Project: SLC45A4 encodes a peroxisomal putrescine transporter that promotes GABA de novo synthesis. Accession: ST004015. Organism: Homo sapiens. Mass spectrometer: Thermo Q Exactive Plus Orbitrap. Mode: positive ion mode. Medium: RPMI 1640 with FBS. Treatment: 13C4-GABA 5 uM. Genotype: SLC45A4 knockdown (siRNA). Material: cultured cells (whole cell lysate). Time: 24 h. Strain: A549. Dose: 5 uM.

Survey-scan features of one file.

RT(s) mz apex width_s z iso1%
538 406.201 6.0e4 10 - -
538 202.994 3.0e4 19 - -
538 340.080 7.7e4 11 - -
538 526.008 5.9e4 18 - -
538 115.118 4.3e4 46 - -
538 367.065 3.6e4 14 - -
539 409.046 1.3e5 14 - -
539 280.175 5.5e4 19 - -
539 296.242 3.4e4 19 - -
539 510.031 3.2e4 12 - -
539 393.068 3.1e4 7 - -
539 356.075 6.2e4 12 - -
539 353.058 5.4e4 15 - -
539 234.613 3.1e4 7 - -
539 247.166 1.7e5 174 - -
540 385.272 6.0e4 15 - -
540 374.036 1.3e5 19 - -
541 450.022 1.5e5 18 - -
541 434.045 3.4e4 16 - -
542 234.181 3.6e4 34 - -
542 112.095 3.0e4 90 - -
542 159.185 6.4e4 57 - -
542 88.040 3.7e4 15 - -
543 178.008 4.7e4 34 - -
543 532.025 3.7e4 17 - -
543 177.007 6.3e4 59 - -
544 139.123 1.1e5 106 - -
545 143.995 7.2e4 64 - -
545 117.114 3.3e4 21 - -
546 253.994 5.2e4 21 - -
546 116.986 3.3e4 30 - -
546 227.069 3.0e4 23 - -
548 129.139 1.2e5 66 - -
548 141.005 1.4e5 67 - -
548 147.168 1.8e5 65 - -
548 158.996 1.2e5 58 - -
548 204.226 3.3e4 29 - -
549 185.021 1.9e5 74 - -
549 273.167 3.0e4 34 - -
549 204.015 5.2e4 57 - -
550 219.017 3.9e4 55 - -
550 480.979 3.2e4 17 - -
550 297.990 1.7e5 24 - -
550 112.979 3.0e4 14 - -
551 297.007 4.7e4 25 - -
551 281.029 4.3e4 23 - -
551 173.078 4.0e4 29 - -
551 339.970 3.5e4 18 - -
551 256.964 3.1e4 22 - -
551 98.976 2.7e5 66 - -
551 260.044 9.3e4 56 - -
551 255.980 7.4e4 27 - -
551 183.032 3.4e4 28 - -
551 159.016 3.2e4 30 - -
552 242.052 9.5e4 60 - -
552 496.956 6.5e4 21 - -
553 198.989 1.3e5 48 - -
553 201.026 1.5e5 62 - -
553 299.970 7.1e4 26 - -
553 239.018 3.8e4 31 - -
554 129.102 2.2e5 272 - -
554 154.005 5.4e4 72 - -
554 139.018 4.4e4 62 - -
555 183.024 6.1e4 68 - -
555 206.027 1.3e5 39 - -
555 170.165 1.2e5 36 - -
555 404.992 6.6e4 26 - -
555 364.016 4.1e4 24 - -
555 280.953 3.8e4 48 - -
555 378.959 4.6e4 27 - -
555 180.109 3.2e4 24 - -
556 379.993 9.5e4 25 - -
556 296.956 4.2e4 28 - -
556 460.962 3.0e4 20 - -
557 420.970 2.0e5 26 - -
557 502.973 7.8e4 22 - -
557 247.003 1.8e5 43 - -
558 322.989 6.8e4 25 - -
560 263.984 6.9e4 38 - -
562 426.987 1.1e5 32 - -
563 91.441 3.7e4 46 - -
565 344.984 2.1e5 39 - -
565 186.995 1.3e5 88 - -
565 250.949 3.0e4 29 - -
567 114.066 3.4e4 641 - -
569 245.113 7.1e4 6 - -
570 281.933 9.2e4 20 - -
570 322.909 9.8e4 20 - -
570 260.001 6.8e4 18 - -
570 180.894 3.2e4 20 - -
571 246.923 5.8e4 20 - -
571 389.215 4.5e4 129 - -
572 218.974 8.5e4 20 - -
572 240.906 5.2e4 18 - -
572 252.180 3.3e4 402 - -
572 259.951 1.2e5 22 - -
572 164.920 2.4e5 65 - -
572 183.965 3.5e4 66 - -
574 262.888 1.6e5 16 - -
575 279.914 4.0e4 10 - -
